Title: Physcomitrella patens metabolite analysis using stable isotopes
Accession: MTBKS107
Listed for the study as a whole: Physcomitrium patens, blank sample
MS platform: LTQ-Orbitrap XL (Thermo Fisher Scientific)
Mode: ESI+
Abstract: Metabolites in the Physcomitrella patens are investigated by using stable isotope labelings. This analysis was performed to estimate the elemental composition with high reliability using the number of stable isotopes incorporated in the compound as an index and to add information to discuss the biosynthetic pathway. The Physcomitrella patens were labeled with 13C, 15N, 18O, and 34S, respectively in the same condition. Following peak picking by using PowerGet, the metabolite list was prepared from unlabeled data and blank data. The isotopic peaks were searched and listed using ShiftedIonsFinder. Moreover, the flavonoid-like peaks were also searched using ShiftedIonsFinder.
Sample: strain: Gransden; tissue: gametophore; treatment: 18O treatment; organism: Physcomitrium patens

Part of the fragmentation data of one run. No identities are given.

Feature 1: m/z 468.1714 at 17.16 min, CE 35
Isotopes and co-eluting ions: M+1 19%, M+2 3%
(184.1700 3), (202.2285 8), (220.0986 100), (450.2164 5)

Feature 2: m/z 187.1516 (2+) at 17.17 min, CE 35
(58.2103 15), (59.1894 13), (216.2896 3), (272.2064 100), (273.1593 18)

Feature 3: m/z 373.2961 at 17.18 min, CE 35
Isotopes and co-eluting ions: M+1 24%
(286.3079 3), (314.2094 100)

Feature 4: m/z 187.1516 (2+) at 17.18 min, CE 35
(58.1700 14), (59.1763 14), (272.1973 100), (273.2503 16), (302.2958 3)

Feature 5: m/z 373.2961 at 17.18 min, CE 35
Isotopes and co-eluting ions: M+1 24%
(286.3051 3), (314.2503 100), (315.1980 32)

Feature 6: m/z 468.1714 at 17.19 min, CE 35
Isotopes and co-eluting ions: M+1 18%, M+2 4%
(184.0896 3), (202.1023 8), (220.1118 100), (449.9751 7)

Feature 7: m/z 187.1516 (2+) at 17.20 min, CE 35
(58.1983 14), (59.1938 13), (216.2523 4), (272.1960 100), (273.2121 20), (314.2274 3)

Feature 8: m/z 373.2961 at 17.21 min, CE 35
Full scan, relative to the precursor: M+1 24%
(286.3790 3), (314.2405 100)

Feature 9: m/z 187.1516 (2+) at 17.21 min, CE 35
(58.1539 13), (59.1843 14), (216.3115 4), (272.2270 100), (273.2000 18)

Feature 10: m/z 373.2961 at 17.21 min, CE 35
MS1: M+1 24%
(286.3289 3), (314.2369 100), (315.2566 47)

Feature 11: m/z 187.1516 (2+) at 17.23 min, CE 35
(58.1356 11), (59.2325 14), (146.0307 10), (272.1787 100), (273.1917 17)

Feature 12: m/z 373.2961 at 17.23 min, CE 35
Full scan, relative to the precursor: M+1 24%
(286.2835 3), (314.2218 100)

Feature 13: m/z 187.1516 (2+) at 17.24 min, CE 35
(58.1458 13), (59.1647 13), (146.1215 7), (272.1989 100), (273.1919 18)

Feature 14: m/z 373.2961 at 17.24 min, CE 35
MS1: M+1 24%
(286.2901 3), (314.2805 100), (315.2556 21)

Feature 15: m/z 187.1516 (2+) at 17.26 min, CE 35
(58.1713 12), (59.2066 11), (146.0506 24), (216.2221 4), (272.2185 100), (273.2884 15)

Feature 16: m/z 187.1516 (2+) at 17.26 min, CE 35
(58.1589 14), (59.1400 13), (146.1079 21), (216.1911 3), (272.2126 100), (273.2400 19)

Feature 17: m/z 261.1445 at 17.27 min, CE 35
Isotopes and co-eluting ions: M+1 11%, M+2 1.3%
(132.1249 100), (198.2339 6), (243.1155 7), (244.1812 33)

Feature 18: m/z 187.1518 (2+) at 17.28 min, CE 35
(58.1674 11), (59.1419 13), (144.1344 6), (146.1088 67), (216.1759 4), (272.2092 100), (273.2131 19)

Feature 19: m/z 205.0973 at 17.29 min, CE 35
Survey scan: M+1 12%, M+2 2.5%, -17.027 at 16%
(188.0626 100)

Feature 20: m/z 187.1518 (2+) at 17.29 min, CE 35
(58.1620 14), (59.1292 13), (144.1710 7), (146.0842 59), (272.2297 100), (273.1649 18), (302.2624 3)

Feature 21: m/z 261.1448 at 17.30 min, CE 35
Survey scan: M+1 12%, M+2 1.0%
(132.1248 100), (198.1175 7), (243.0800 7), (244.1465 34)

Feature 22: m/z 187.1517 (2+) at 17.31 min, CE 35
(58.1823 12), (59.1684 12), (144.2012 10), (146.0709 100), (272.1716 84), (273.2219 14)

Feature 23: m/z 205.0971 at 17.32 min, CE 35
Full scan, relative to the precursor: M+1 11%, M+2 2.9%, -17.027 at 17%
(188.2112 100)

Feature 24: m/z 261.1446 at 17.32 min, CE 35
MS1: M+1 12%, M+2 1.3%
(132.1144 100), (198.0729 6), (243.1431 7), (244.0932 30)

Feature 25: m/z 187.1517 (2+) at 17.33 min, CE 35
(58.2017 13), (59.1343 12), (144.1536 8), (146.1145 75), (216.2875 3), (272.1969 100), (273.2357 16), (286.1883 3)

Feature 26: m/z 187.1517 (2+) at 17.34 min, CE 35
(58.1924 10), (59.1889 9), (144.1086 11), (146.0764 100), (170.1605 3), (216.1465 3), (272.1980 67), (273.1844 13)

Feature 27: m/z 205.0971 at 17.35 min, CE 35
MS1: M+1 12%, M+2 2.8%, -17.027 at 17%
(188.1088 100)

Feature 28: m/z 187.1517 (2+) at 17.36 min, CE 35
(58.1612 13), (59.1863 12), (144.1599 9), (146.0670 95), (216.2275 3), (272.2059 100), (273.2099 17), (286.2510 4), (314.2383 3)

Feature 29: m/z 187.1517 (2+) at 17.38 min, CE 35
(58.1743 9), (59.1553 9), (144.1484 10), (146.0695 100), (170.1609 3), (272.2175 64), (273.2216 11), (286.2419 4)

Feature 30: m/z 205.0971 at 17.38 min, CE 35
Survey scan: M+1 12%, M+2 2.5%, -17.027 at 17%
(188.1121 100)

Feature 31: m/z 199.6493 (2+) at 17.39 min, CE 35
(74.2664 4), (126.1970 16), (130.0948 100), (158.0465 7), (159.1482 8), (210.1475 68), (240.1734 10), (269.1058 3), (327.2849 8)

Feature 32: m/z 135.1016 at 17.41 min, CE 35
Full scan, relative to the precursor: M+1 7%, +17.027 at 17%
(73.1100 55), (89.1031 100), (117.1228 56)

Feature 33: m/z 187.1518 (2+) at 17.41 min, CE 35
(58.1774 13), (59.1815 12), (114.9955 5), (125.0269 4), (145.9513 15), (216.1911 5), (272.1996 100), (273.2915 14), (286.2427 7), (314.2453 4)

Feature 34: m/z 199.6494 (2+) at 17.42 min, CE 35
(74.1830 5), (126.2166 16), (130.1022 100), (131.1846 3), (157.9886 10), (159.1821 8), (210.1687 74), (240.1916 9), (269.0856 5), (327.3604 6)

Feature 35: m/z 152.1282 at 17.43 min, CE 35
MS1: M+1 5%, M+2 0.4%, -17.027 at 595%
(135.0689 100)

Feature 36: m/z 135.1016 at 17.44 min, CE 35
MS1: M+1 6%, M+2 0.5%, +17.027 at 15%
(73.1273 56), (89.1180 100), (117.0700 54)

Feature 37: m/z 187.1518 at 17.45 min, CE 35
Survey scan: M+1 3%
(72.0991 5), (97.0892 19), (115.0327 32), (125.0890 26), (129.0435 10), (143.0393 21), (145.1706 5), (145.9824 100), (163.8805 9), (169.1698 8)

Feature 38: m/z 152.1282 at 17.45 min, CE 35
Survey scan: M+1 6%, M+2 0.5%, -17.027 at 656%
(135.0493 100)

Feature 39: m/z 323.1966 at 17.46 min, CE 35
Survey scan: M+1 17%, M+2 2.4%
(136.1738 100), (159.1282 15), (162.1362 71), (165.0476 23), (180.1525 8), (182.1570 62), (208.1141 78), (218.1871 30), (236.1123 91), (277.1120 21)

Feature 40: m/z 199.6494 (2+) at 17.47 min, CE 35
(74.1138 9), (126.1263 15), (130.0982 100), (157.9641 18), (159.1140 9), (181.0315 3), (210.1644 67), (240.2629 8), (269.1296 4), (327.2603 7)

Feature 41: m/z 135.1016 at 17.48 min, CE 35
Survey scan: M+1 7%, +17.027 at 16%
(73.1210 56), (89.1378 100), (117.1046 55)

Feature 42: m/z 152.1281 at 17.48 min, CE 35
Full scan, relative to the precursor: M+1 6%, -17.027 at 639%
(135.0670 100)

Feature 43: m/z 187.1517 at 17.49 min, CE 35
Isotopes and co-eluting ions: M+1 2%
(88.1118 4), (97.0635 17), (114.9681 31), (125.0563 27), (128.9863 8), (142.9285 26), (145.9138 100), (163.9225 7), (169.0760 7)

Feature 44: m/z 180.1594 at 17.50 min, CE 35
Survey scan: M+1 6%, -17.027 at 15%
(96.0889 20), (111.9559 22), (114.1365 45), (120.0424 26), (136.0603 19), (139.0999 100), (152.0365 35), (159.0152 19), (162.0924 95), (163.0831 83)

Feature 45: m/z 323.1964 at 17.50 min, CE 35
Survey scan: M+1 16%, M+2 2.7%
(162.1109 81), (165.0977 32), (182.1304 47), (208.0999 94), (218.1687 33), (236.1063 100), (263.2744 7), (264.0850 7), (277.2379 24), (304.9946 27)

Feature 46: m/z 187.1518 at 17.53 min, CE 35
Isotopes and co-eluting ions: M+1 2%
(88.1211 5), (96.9845 17), (114.9735 32), (124.9825 25), (129.0284 9), (141.1261 3), (142.9358 25), (145.8829 100), (163.9634 10), (169.1427 9)

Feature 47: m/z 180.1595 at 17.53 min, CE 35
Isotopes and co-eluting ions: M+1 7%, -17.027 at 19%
(90.0897 19), (120.0725 19), (135.1082 16), (137.0604 23), (137.9811 23), (139.0658 66), (152.0519 48), (162.0307 100), (163.0969 69), (171.1988 24)

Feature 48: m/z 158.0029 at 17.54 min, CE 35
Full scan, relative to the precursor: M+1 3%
(107.0285 29), (117.0411 100)

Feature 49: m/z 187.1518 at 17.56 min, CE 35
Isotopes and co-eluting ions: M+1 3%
(97.0691 16), (115.0351 30), (125.0954 24), (128.9936 8), (143.0647 23), (145.9318 100), (163.8514 9), (169.1136 11)

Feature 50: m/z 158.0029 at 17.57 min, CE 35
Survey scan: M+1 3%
(107.0392 27), (117.0292 100)

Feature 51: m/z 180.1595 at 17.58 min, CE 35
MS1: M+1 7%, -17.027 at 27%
(88.0541 14), (107.9808 10), (124.1632 8), (135.9808 18), (138.0489 41), (138.9932 92), (152.0578 24), (162.1026 100), (163.0855 87), (171.2192 40)

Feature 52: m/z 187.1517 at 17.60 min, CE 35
(88.1133 5), (97.0571 16), (115.0596 28), (124.9934 25), (129.0441 9), (143.0516 21), (146.0163 100), (163.9902 8), (169.0264 10)

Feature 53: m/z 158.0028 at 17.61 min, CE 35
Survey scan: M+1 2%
(107.0090 28), (117.0208 100)

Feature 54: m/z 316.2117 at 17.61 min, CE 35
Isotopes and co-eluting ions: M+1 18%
(159.1928 5), (176.1728 11), (216.1375 100), (260.1979 5)

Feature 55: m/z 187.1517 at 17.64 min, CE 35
(97.0282 17), (114.9802 30), (125.0424 25), (129.0067 9), (142.9358 23), (145.9754 100), (163.9691 9), (169.0300 10)

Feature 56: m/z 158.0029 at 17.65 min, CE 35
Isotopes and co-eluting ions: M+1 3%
(107.0174 31), (116.9818 100)

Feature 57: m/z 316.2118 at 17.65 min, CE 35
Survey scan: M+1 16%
(159.1147 5), (176.1609 11), (216.1301 100), (260.1707 5)

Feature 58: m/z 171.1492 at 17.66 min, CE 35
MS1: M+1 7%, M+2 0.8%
(89.0989 100), (130.0921 5), (139.1702 9), (153.1123 7)

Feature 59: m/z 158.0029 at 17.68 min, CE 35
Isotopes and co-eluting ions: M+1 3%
(107.0001 29), (117.0254 100)

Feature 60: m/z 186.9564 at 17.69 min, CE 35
(88.0999 3), (97.0275 16), (114.9976 30), (124.9712 23), (129.0307 8), (142.9501 24), (145.9369 100), (163.9845 9), (169.0804 8)

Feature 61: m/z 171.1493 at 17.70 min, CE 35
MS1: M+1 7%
(101.1175 14), (113.1115 8), (125.1507 9), (130.0755 29), (135.1622 13), (139.1626 100), (141.1771 14), (143.0549 28), (156.1541 4), (159.1915 4)

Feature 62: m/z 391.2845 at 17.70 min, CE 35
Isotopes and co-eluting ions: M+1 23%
(149.1254 100), (167.1089 21), (259.8875 7), (262.0856 5), (278.2627 5), (278.9533 26), (331.7565 8), (332.3712 11), (373.2303 9)

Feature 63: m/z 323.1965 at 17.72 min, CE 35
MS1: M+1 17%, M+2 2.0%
(114.1380 100), (305.1877 3)

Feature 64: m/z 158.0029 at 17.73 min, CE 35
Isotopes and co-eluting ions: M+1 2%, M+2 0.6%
(107.0392 27), (117.0395 100)

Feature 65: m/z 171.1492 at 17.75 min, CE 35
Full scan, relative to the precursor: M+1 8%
(72.0831 100), (93.1111 5), (111.1160 4), (125.1618 3), (129.0213 3), (130.0881 18), (139.0997 32), (143.0800 10), (153.1354 46)

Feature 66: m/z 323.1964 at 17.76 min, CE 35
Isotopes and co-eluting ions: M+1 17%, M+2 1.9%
(114.1521 100), (115.1529 8), (304.2337 5), (305.0966 5)

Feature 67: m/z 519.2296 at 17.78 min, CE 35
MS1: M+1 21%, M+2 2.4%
(261.1153 50), (390.1950 100), (501.1085 5)

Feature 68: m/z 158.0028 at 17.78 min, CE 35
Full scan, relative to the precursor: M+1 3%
(107.0314 28), (117.0159 100)

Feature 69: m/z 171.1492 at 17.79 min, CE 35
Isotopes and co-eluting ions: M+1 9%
(72.0962 12), (89.1210 100), (153.0991 7)

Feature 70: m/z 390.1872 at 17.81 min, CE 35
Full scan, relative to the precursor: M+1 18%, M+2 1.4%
(244.2199 3), (248.9225 7), (261.1381 100), (262.1971 8)

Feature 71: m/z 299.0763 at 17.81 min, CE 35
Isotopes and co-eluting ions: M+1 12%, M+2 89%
(163.0368 100), (281.0523 6)

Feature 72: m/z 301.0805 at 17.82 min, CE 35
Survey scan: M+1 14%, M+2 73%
(163.0818 57), (165.0602 100), (283.1995 12)

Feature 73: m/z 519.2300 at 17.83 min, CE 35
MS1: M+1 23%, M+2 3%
(261.0708 47), (327.2378 4), (390.1940 100), (501.4037 5)

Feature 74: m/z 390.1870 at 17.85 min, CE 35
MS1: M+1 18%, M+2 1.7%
(132.0809 9), (244.1719 4), (248.8938 6), (261.1367 100), (262.1995 9), (265.9979 3)

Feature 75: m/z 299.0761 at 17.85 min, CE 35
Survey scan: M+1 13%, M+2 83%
(163.0577 100), (280.9733 7)

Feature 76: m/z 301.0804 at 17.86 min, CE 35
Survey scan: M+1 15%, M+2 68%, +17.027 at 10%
(163.1803 63), (165.0462 100), (283.1772 8)

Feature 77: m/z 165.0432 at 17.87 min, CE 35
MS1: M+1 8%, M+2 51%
(117.1507 3), (135.1281 4), (137.0458 19), (145.0029 82), (147.0699 100)

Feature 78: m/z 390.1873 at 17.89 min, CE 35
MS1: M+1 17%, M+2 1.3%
(132.1190 9), (244.1670 4), (248.9250 8), (261.1267 100), (262.1305 9)

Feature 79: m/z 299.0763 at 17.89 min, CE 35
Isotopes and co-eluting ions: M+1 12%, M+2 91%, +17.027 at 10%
(163.0457 100), (281.1100 7)

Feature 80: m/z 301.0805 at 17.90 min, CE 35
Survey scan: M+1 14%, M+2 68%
(163.1289 68), (165.0757 100), (283.1671 14)

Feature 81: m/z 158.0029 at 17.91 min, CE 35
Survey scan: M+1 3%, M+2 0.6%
(107.0310 28), (112.1017 5), (117.0523 100)

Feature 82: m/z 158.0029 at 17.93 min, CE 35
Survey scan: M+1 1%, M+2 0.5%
(95.0318 3), (97.0091 40), (107.0287 28), (115.0139 8), (116.9787 100), (117.9989 4), (129.0426 3), (139.1313 6)

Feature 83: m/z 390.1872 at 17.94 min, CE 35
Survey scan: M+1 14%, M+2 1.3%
(165.1923 8), (244.1273 3), (249.0191 7), (261.1416 100), (330.2104 3)

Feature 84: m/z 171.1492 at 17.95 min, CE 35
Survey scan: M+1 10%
(73.1014 52), (93.0526 27), (111.0856 33), (125.1276 28), (130.1730 100), (135.1390 24), (142.9028 39), (148.1647 15), (156.2002 9), (158.9871 13)

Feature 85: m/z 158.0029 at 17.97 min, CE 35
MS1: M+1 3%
(97.0274 33), (107.0535 27), (112.1487 4), (115.0180 6), (117.0249 100), (118.0694 4), (128.9612 4), (138.9654 5)

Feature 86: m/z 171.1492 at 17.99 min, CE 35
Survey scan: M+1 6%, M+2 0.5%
(57.0787 17), (109.0574 8), (111.0880 10), (125.0583 8), (130.1215 35), (135.1641 17), (143.0696 31), (153.0993 100), (156.0481 7), (161.9703 15)

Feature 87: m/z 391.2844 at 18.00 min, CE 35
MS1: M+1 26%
(149.0875 100), (167.1291 19), (259.7822 5), (261.3015 9), (262.2276 8), (278.9301 29), (332.1158 3), (373.0809 8), (373.7890 4)

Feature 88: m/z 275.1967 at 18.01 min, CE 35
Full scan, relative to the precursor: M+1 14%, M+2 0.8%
(85.0816 3), (100.0927 100), (101.0609 6), (170.0692 16), (196.1538 4), (229.1770 20), (231.1762 18), (257.0839 3)

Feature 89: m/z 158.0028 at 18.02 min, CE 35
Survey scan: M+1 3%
(107.0316 28), (117.0013 100)

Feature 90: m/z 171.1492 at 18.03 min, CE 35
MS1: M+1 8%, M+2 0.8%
(72.0919 100), (125.0741 4), (128.9530 6), (130.0132 32), (139.1268 3), (141.1708 3), (143.1264 15)

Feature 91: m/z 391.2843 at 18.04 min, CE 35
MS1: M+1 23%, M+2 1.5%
(149.0456 100), (167.1225 22), (260.2740 12), (261.0927 9), (262.1442 5), (279.0911 28), (347.1434 4), (372.2490 4), (373.0041 8)

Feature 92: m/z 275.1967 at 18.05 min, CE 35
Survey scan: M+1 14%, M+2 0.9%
(100.1309 100), (101.0988 6), (170.1081 13), (229.2071 20), (231.1556 13), (257.0189 3)

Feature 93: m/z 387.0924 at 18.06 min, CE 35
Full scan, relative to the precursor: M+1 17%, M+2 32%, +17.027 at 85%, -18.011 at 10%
(127.0477 9), (145.1479 4), (189.1385 6), (212.9012 3), (230.9392 30), (249.0773 36), (333.0742 7), (350.6930 87), (368.8648 100), (378.2798 3)

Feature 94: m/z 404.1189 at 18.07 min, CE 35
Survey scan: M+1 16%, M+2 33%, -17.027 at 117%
(248.9531 4), (350.2471 4), (350.9691 11), (357.9876 5), (369.0042 7), (386.1436 25), (386.8017 100)

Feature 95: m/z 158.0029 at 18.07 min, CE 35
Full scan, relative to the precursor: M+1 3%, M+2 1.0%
(107.0095 26), (117.0413 100)

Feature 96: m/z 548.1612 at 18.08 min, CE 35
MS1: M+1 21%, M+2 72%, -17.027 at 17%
(265.1107 7), (377.1450 26), (395.0531 100), (459.0702 7), (494.5147 14), (495.1177 16), (512.2191 23), (513.0203 81), (530.3091 10), (530.9376 9)

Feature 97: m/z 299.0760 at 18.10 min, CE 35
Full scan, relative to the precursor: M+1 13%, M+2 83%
(163.0360 100), (281.1126 5)

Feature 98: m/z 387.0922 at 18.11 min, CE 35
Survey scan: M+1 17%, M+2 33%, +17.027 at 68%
(127.0929 13), (145.0009 5), (212.9299 5), (230.9489 39), (248.2648 6), (248.9888 46), (333.0311 6), (341.0137 5), (350.7517 83), (368.8236 100)

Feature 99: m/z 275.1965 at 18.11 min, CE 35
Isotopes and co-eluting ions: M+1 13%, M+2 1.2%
(85.0440 3), (100.1103 100), (170.1514 14), (229.2305 19), (231.1311 14), (257.1401 4)

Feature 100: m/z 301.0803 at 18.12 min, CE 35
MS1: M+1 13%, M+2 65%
(163.0620 52), (165.0481 100), (230.2031 3), (250.2979 23), (272.3346 5), (283.0951 7)
